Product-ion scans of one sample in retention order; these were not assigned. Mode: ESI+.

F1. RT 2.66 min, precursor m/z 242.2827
mass <- c(97.1021, 160.0882, 187.0947, 198.1954, 213.0881, 223.2127, 225.0603, 227.8203, 242.2829)
abundance <- c(60, 101, 74, 39, 82, 64, 90, 17, 999)

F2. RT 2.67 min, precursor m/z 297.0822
mass <- c(93.0669, 109.0671, 121.0997, 123.1183, 129.0505, 135.0776, 141.1221, 165.0658, 169.1558, 192.9831, 207.0324, 221.0495, 225.0448, 227.0255, 238.1066, 248.9928, 249.9878, 250.9896, 251.1984, 253.0414, 253.1841, 265.0197, 266.0179, 266.9998, 268.9953, 279.1939, 279.2323, 281.0513, 281.1670, 282.0490, 282.9832, 283.0290, 284.0286, 285.0006, 285.0291, 297.0783)
abundance <- c(98, 114, 76, 73, 75, 87, 76, 103, 90, 149, 68, 137, 322, 101, 110, 171, 103, 73, 101, 78, 73, 498, 82, 750, 82, 109, 70, 510, 101, 196, 79, 999, 76, 70, 205, 608)

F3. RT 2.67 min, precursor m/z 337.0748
mass <- c(102.0638, 205.1220, 208.0331, 217.0858, 226.0634, 226.1095, 234.1146, 247.0573, 265.2518, 277.1814, 281.0545, 282.2587, 293.2406, 296.1532, 297.0931, 299.0674, 300.0604, 308.8867, 318.2079, 319.1969, 319.2299, 321.2080, 335.2157, 335.2390, 337.0746)
abundance <- c(114, 97, 97, 92, 110, 122, 51, 27, 90, 54, 120, 76, 58, 112, 56, 97, 58, 97, 68, 90, 78, 93, 83, 114, 999)

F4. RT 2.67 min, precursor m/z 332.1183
mass <- c(119.0863, 176.9835, 188.9252, 199.1194, 207.0326, 208.0363, 209.0309, 223.0609, 224.0660, 224.1688, 225.0414, 226.0475, 226.9902, 227.0274, 265.1687, 266.9949, 281.2556, 283.0323, 285.0297, 289.1829, 293.1884, 294.2405, 297.0890, 298.0793, 299.0676, 307.2137, 312.2526, 314.2160, 314.2462, 330.1929, 330.3265)
abundance <- c(393, 153, 65, 209, 113, 190, 119, 999, 509, 59, 549, 147, 74, 164, 74, 85, 125, 441, 181, 139, 105, 161, 141, 91, 707, 82, 99, 105, 71, 371, 173)

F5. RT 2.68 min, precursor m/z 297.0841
mass <- c(93.0656, 95.0842, 119.0731, 135.0790, 155.0824, 160.1163, 163.1113, 177.1206, 177.1586, 187.1525, 195.1364, 198.1209, 211.2043, 225.0508, 236.1929, 245.2288, 248.9897, 251.1286, 252.1010, 252.1982, 254.9568, 259.2330, 261.2288, 262.1893, 265.0125, 266.0146, 266.9979, 278.1842, 279.1943, 279.2330, 281.0467, 281.1631, 281.1979, 282.0475, 283.0310, 297.0843)
abundance <- c(170, 217, 248, 376, 197, 116, 488, 163, 271, 178, 132, 213, 139, 306, 174, 170, 399, 108, 124, 159, 139, 186, 240, 205, 240, 314, 341, 217, 205, 290, 600, 360, 225, 232, 550, 999)

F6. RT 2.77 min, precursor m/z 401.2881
mass <- c(98.9826, 101.0961, 102.0983, 137.1316, 140.0701, 157.0991, 187.1359, 190.1710, 191.1785, 199.0743, 200.0640, 203.1797, 205.1619, 235.1118, 263.1918, 263.2331, 271.1519, 272.1528, 281.1427, 296.2927, 297.2932, 298.3128, 299.1588, 300.1622, 301.0699, 301.1747, 311.2054, 319.2197, 321.2111, 343.1845, 365.2881, 383.2994, 399.2491, 399.3515, 401.2873)
abundance <- c(95, 72, 72, 79, 55, 120, 90, 40, 42, 230, 76, 66, 71, 21, 58, 76, 62, 76, 72, 151, 89, 37, 574, 62, 100, 103, 66, 42, 40, 82, 58, 52, 999, 23, 756)

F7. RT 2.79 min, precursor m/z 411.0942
mass <- c(92.0533, 113.0698, 170.0500, 195.1170, 219.1707, 222.1728, 225.0586, 227.0410, 234.9767, 235.2079, 271.1703, 287.2188, 296.2305, 302.0692, 307.2331, 348.3094, 374.2928, 391.2491, 409.2534, 409.3023, 411.0940)
abundance <- c(44, 65, 43, 72, 35, 20, 23, 60, 59, 49, 37, 53, 59, 78, 145, 41, 60, 59, 48, 61, 999)

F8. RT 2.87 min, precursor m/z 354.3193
mass <- c(97.1015, 99.0655, 107.0576, 117.0702, 123.0792, 127.0950, 131.0835, 143.0857, 155.1087, 165.0989, 171.1358, 172.1389, 189.1249, 199.0445, 205.0803, 208.1457, 217.1956, 236.2061, 248.2183, 285.0127, 295.3081, 296.1905, 297.1497, 299.1576, 299.2294, 307.2674, 313.1889, 313.2981, 314.2957, 319.2968, 323.2212, 331.3038, 332.3109, 333.3175, 338.3166, 354.3192)
abundance <- c(40, 33, 57, 26, 43, 30, 80, 43, 27, 45, 47, 48, 32, 26, 47, 26, 28, 31, 30, 30, 30, 33, 32, 26, 37, 37, 43, 156, 32, 32, 35, 999, 165, 39, 34, 806)

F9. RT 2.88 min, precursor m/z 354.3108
mass <- c(95.0165, 97.0429, 97.0983, 99.0604, 99.0760, 107.0643, 117.0706, 125.0813, 131.0867, 172.1461, 175.1091, 193.1949, 209.2260, 257.2246, 261.2507, 281.1551, 285.2624, 290.2496, 291.1824, 295.2764, 297.2363, 301.2591, 302.2506, 313.2883, 315.1772, 322.2324, 331.3003, 332.3024, 333.3089, 335.2986, 337.2653, 341.7404, 349.3129, 350.3139, 351.3174, 352.3217)
abundance <- c(98, 56, 60, 132, 83, 24, 89, 23, 79, 46, 69, 108, 44, 45, 66, 41, 61, 60, 61, 61, 39, 38, 24, 287, 65, 44, 999, 217, 61, 34, 125, 46, 155, 83, 49, 76)

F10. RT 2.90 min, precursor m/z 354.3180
mass <- c(97.0994, 99.0616, 114.0802, 117.0663, 125.0794, 147.0832, 154.1744, 167.1416, 185.0556, 211.1046, 211.1877, 285.2089, 291.2263, 309.2300, 311.2795, 312.2841, 313.1810, 313.2895, 314.2966, 315.2990, 331.3058, 331.7768, 331.9831, 332.3110, 335.2378, 337.2637, 338.1343, 352.2765, 354.3178)
abundance <- c(134, 108, 67, 62, 74, 66, 82, 101, 46, 30, 61, 40, 58, 49, 61, 47, 49, 180, 62, 24, 999, 49, 32, 151, 42, 53, 53, 54, 939)

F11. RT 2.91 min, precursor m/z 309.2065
mass <- c(107.0816, 139.1471, 139.1734, 139.9783, 153.0918, 239.1155, 247.2406, 259.8666, 291.2693, 292.2775, 307.2059, 309.2066)
abundance <- c(93, 36, 27, 42, 129, 84, 113, 146, 113, 149, 142, 999)

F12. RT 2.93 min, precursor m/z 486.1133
mass <- c(101.0566, 119.0896, 123.0838, 124.0878, 125.0992, 147.1156, 188.0979, 194.0000, 223.0630, 226.0524, 226.1140, 227.0341, 269.1511, 274.2597, 285.0404, 287.0110, 292.2743, 297.0821, 299.0864, 302.0532, 303.0561, 306.0593, 313.2666, 347.2801, 357.0735, 359.0827, 361.0288, 372.2446, 377.3181, 384.3013, 437.3341, 444.2556, 449.1255, 471.2681, 483.3513, 486.1141)
abundance <- c(55, 74, 39, 42, 37, 48, 60, 48, 53, 39, 34, 87, 45, 47, 36, 76, 38, 53, 86, 80, 51, 52, 36, 45, 53, 65, 35, 64, 34, 42, 49, 69, 45, 64, 89, 999)

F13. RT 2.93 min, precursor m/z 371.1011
mass <- c(109.0956, 125.0964, 147.0612, 212.2077, 266.9955, 268.9762, 269.9883, 271.2345, 281.0429, 285.0050, 285.0348, 286.0033, 295.2535, 299.0705, 300.0604, 301.0494, 303.0165, 304.0256, 307.2721, 309.9991, 337.2755, 353.2655, 353.3025, 354.3202, 354.9265, 355.0714, 356.0706, 356.6704, 357.0751, 358.0476, 371.0958)
abundance <- c(160, 149, 127, 50, 132, 338, 125, 103, 81, 137, 86, 84, 84, 108, 81, 69, 65, 117, 81, 77, 62, 108, 101, 62, 57, 999, 290, 34, 146, 62, 211)

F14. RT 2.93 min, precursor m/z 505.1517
mass <- c(97.1027, 143.1057, 157.0881, 167.0550, 179.0602, 207.0300, 210.1918, 223.0632, 225.0446, 226.0390, 235.1295, 244.1349, 283.0342, 324.9843, 325.2576, 336.2190, 341.0089, 342.0133, 345.0138, 347.2284, 359.0276, 361.0285, 429.0847, 429.3311, 430.0676, 430.0978, 431.0899, 445.1230, 446.1212, 447.1263, 447.3531, 458.1691, 459.2908, 502.3223, 503.0871, 503.2819)
abundance <- c(203, 141, 389, 186, 169, 179, 227, 158, 279, 272, 207, 193, 172, 355, 134, 169, 303, 141, 148, 155, 999, 255, 668, 158, 231, 362, 152, 840, 141, 455, 141, 217, 179, 200, 179, 152)

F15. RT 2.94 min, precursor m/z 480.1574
mass <- c(95.0855, 103.0356, 123.0768, 133.0853, 149.0434, 167.0546, 174.1395, 213.1148, 219.1750, 223.0638, 224.0645, 225.0496, 226.0452, 227.0443, 228.0228, 264.0926, 265.0220, 267.0112, 268.9737, 281.0467, 283.0369, 285.0080, 288.9803, 297.0806, 298.0799, 299.0628, 300.0621, 301.0607, 311.2306, 324.2907, 355.0689, 359.0203, 371.0993, 372.1025, 373.0976, 459.3071)
abundance <- c(74, 91, 55, 96, 59, 140, 80, 80, 59, 999, 166, 450, 117, 155, 82, 82, 112, 73, 112, 198, 112, 104, 68, 631, 107, 426, 320, 109, 56, 55, 131, 59, 414, 173, 78, 76)

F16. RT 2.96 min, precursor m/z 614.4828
mass <- c(95.0525, 129.0616, 133.0867, 161.1274, 167.1447, 176.1005, 191.0854, 201.1273, 220.1127, 223.0735, 224.1387, 229.1225, 244.1414, 247.1286, 249.1480, 299.0560, 301.2991, 302.0972, 329.3040, 339.2583, 342.0245, 361.1395, 367.2131, 371.2202, 371.2531, 411.3277, 415.2578, 427.3618, 437.3363, 480.3153, 481.3485, 577.4549, 594.4121, 611.3875, 612.4222, 614.4802)
abundance <- c(194, 224, 241, 198, 233, 245, 301, 207, 250, 370, 228, 314, 228, 185, 181, 624, 284, 194, 258, 228, 211, 181, 215, 388, 267, 202, 853, 245, 211, 198, 250, 220, 198, 194, 233, 999)

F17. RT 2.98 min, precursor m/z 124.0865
mass <- c(123.0635, 123.0892, 124.0370, 124.0852)
abundance <- c(34, 33, 104, 999)

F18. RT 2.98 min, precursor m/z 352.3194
mass <- c(85.0477, 95.0842, 99.0599, 109.0986, 117.0759, 121.0995, 127.0936, 139.1451, 143.1044, 169.1647, 181.0473, 195.1388, 197.2236, 203.1011, 204.1460, 216.9898, 229.1922, 233.1123, 241.0831, 311.2996, 313.2853, 314.2994, 316.3051, 318.2858, 331.0302, 331.3019, 332.2952, 333.2437, 335.2921, 337.3100, 349.3149, 350.2679, 352.3177)
abundance <- c(163, 188, 135, 78, 315, 80, 97, 135, 99, 226, 99, 40, 106, 122, 38, 99, 120, 57, 131, 78, 346, 129, 42, 112, 63, 999, 101, 68, 564, 114, 112, 46, 773)

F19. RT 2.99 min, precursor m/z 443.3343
mass <- c(114.0913, 129.0912, 181.0765, 184.1770, 191.1416, 212.1526, 300.2329, 323.2433, 323.2637, 340.2742, 353.1980, 363.2833, 393.1311, 400.3280, 427.3526, 440.3049, 441.3748, 443.3350)
abundance <- c(113, 104, 99, 78, 59, 94, 59, 43, 51, 53, 43, 53, 53, 45, 69, 56, 67, 999)

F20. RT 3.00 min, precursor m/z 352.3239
mass <- c(131.0810, 147.0830, 188.1049, 201.1634, 237.1493, 257.2228, 267.2413, 283.1303, 309.2319, 313.2921, 331.3036, 332.3039, 335.2910, 349.3163, 350.2441, 352.3244)
abundance <- c(81, 90, 92, 88, 108, 71, 52, 81, 79, 165, 999, 134, 75, 77, 150, 161)

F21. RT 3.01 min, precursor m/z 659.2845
mass <- c(103.0660, 119.0806, 130.0582, 162.1366, 177.1743, 215.1327, 227.1501, 237.1178, 241.1895, 252.1746, 267.1775, 271.1642, 291.2087, 296.2271, 317.1702, 325.2767, 332.1944, 342.2006, 347.2212, 387.2008, 391.1695, 393.2672, 435.3621, 453.3414, 455.3236, 456.3948, 489.0518, 561.3893, 583.2601, 606.4907, 615.3987, 639.3152, 639.4089, 657.4003, 657.4636, 659.2855)
abundance <- c(22, 20, 23, 24, 42, 27, 17, 28, 20, 24, 22, 19, 22, 19, 24, 30, 22, 19, 21, 17, 33, 22, 25, 17, 24, 17, 19, 19, 22, 20, 18, 43, 18, 29, 38, 999)

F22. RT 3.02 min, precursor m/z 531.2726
mass <- c(85.1139, 97.0648, 107.0840, 110.0995, 119.0848, 123.1108, 124.0345, 125.0583, 129.0521, 133.0644, 167.0727, 167.1080, 173.0951, 185.0830, 189.1157, 193.0822, 193.1215, 195.0968, 216.1432, 235.1274, 235.1572, 254.1444, 259.1252, 263.1452, 264.1353, 270.2584, 278.2075, 301.2094, 307.1084, 313.2760, 398.1930, 413.3378, 451.3514, 454.3275, 529.3568, 531.2757)
abundance <- c(165, 159, 122, 96, 999, 146, 189, 191, 144, 101, 231, 104, 199, 120, 101, 197, 117, 109, 173, 151, 154, 88, 173, 130, 122, 167, 135, 130, 135, 255, 181, 96, 88, 96, 282, 654)

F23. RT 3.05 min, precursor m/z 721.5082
mass <- c(85.0973, 95.0472, 111.1176, 115.0756, 125.0701, 175.1191, 175.1429, 177.1187, 181.1263, 197.1170, 207.0610, 207.1436, 229.1421, 235.1809, 239.0854, 261.2119, 279.1614, 279.2288, 323.2032, 347.1714, 381.2685, 392.2858, 408.2166, 408.3710, 413.2554, 422.2177, 428.3012, 461.3590, 523.3300, 548.3028, 594.2270, 660.4571, 718.5676, 719.3989, 719.4743, 721.5065)
abundance <- c(40, 51, 72, 73, 49, 45, 49, 49, 64, 52, 43, 43, 51, 44, 46, 45, 39, 40, 43, 50, 45, 52, 63, 49, 59, 40, 42, 42, 45, 41, 50, 41, 42, 62, 121, 999)

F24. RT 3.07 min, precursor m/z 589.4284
mass <- c(87.0386, 115.0723, 121.1003, 175.1481, 206.1239, 210.1572, 211.2458, 213.1136, 227.1373, 230.1462, 277.2175, 282.2741, 291.2326, 293.1859, 299.2601, 325.2802, 338.2809, 355.2942, 369.2675, 377.2023, 379.2795, 386.3149, 393.2143, 403.1603, 411.3629, 412.3676, 429.3689, 489.2908, 514.2879, 516.3154, 533.4587, 552.3018, 555.3873, 581.4721, 587.3898, 589.4294)
abundance <- c(13, 15, 16, 17, 14, 17, 31, 20, 18, 16, 21, 14, 12, 12, 13, 20, 15, 15, 20, 31, 12, 15, 18, 15, 120, 18, 11, 26, 12, 11, 20, 11, 22, 13, 19, 999)

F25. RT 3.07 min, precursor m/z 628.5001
mass <- c(97.0701, 111.1157, 117.0936, 118.0917, 153.0024, 157.0828, 168.0723, 177.0868, 177.1136, 177.1647, 196.1073, 205.1424, 221.1408, 234.1808, 264.1669, 282.1843, 283.1750, 299.0544, 307.1775, 309.1918, 321.2518, 333.2115, 349.2487, 354.2231, 355.0789, 359.2003, 371.0941, 445.2922, 573.4208, 582.3915, 610.4498, 611.4355, 612.4357, 625.3999, 626.3883, 628.5061)
abundance <- c(196, 155, 176, 167, 196, 127, 115, 147, 248, 127, 121, 193, 155, 127, 173, 124, 219, 141, 150, 135, 179, 150, 150, 144, 124, 202, 158, 124, 115, 121, 109, 144, 109, 141, 179, 999)

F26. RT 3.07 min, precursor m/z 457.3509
mass <- c(109.0671, 143.0719, 149.1083, 157.1045, 181.1306, 183.0613, 196.1377, 217.2010, 218.1551, 242.1317, 253.1950, 259.2094, 263.1792, 266.1979, 272.2405, 294.2158, 299.2549, 309.2372, 311.2939, 333.2197, 339.2746, 352.3507, 386.2380, 393.3416, 395.3330, 397.3006, 397.3876, 405.2191, 439.3555, 440.3880, 441.3504, 455.2249, 455.2723, 455.3471, 457.3516)
abundance <- c(80, 128, 29, 152, 128, 107, 130, 128, 115, 112, 155, 83, 184, 149, 101, 133, 123, 64, 93, 107, 93, 306, 43, 91, 115, 83, 144, 173, 48, 146, 237, 85, 155, 400, 999)

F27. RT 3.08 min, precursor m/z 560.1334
mass <- c(164.1268, 196.9962, 198.1149, 208.1560, 223.0644, 224.0704, 225.0656, 226.0475, 227.0463, 228.0519, 228.1738, 249.0951, 263.1642, 268.0058, 269.9936, 270.9797, 285.0307, 287.0057, 288.0143, 300.0578, 301.0667, 304.0321, 357.0710, 358.0714, 359.0566, 372.1053, 373.0942, 374.1027, 375.1074, 376.1049, 417.0083, 482.3490, 522.4156, 557.3890, 558.4133, 560.1334)
abundance <- c(38, 32, 35, 28, 28, 32, 32, 60, 45, 25, 31, 29, 27, 26, 30, 27, 30, 94, 46, 38, 80, 33, 38, 88, 40, 45, 96, 128, 72, 41, 33, 31, 36, 32, 31, 999)

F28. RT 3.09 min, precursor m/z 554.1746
mass <- c(207.0327, 223.0645, 224.0640, 225.0443, 226.0466, 227.0263, 248.9833, 250.9689, 265.0184, 266.9975, 267.9958, 268.9774, 269.9859, 281.0519, 282.0519, 283.0331, 285.0114, 286.0092, 287.0054, 297.0810, 299.0632, 300.0620, 301.0579, 303.0172, 355.0707, 356.0718, 357.0762, 359.0271, 371.1013, 372.1013, 373.0996, 374.0975, 375.0948, 446.1252, 519.1425, 550.6245)
abundance <- c(40, 643, 158, 228, 100, 24, 32, 25, 27, 132, 38, 59, 25, 103, 50, 46, 375, 52, 68, 218, 393, 38, 96, 41, 659, 140, 83, 52, 999, 353, 249, 30, 36, 24, 31, 26)

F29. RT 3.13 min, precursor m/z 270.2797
mass <- c(194.1528, 199.1685, 203.1154, 211.1345, 230.1358)
abundance <- c(999, 844, 896, 483, 448)

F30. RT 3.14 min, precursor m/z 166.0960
mass <- c(124.0854, 124.2663, 166.0980)
abundance <- c(266, 36, 999)

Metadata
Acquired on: maXis
Run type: blank
Project: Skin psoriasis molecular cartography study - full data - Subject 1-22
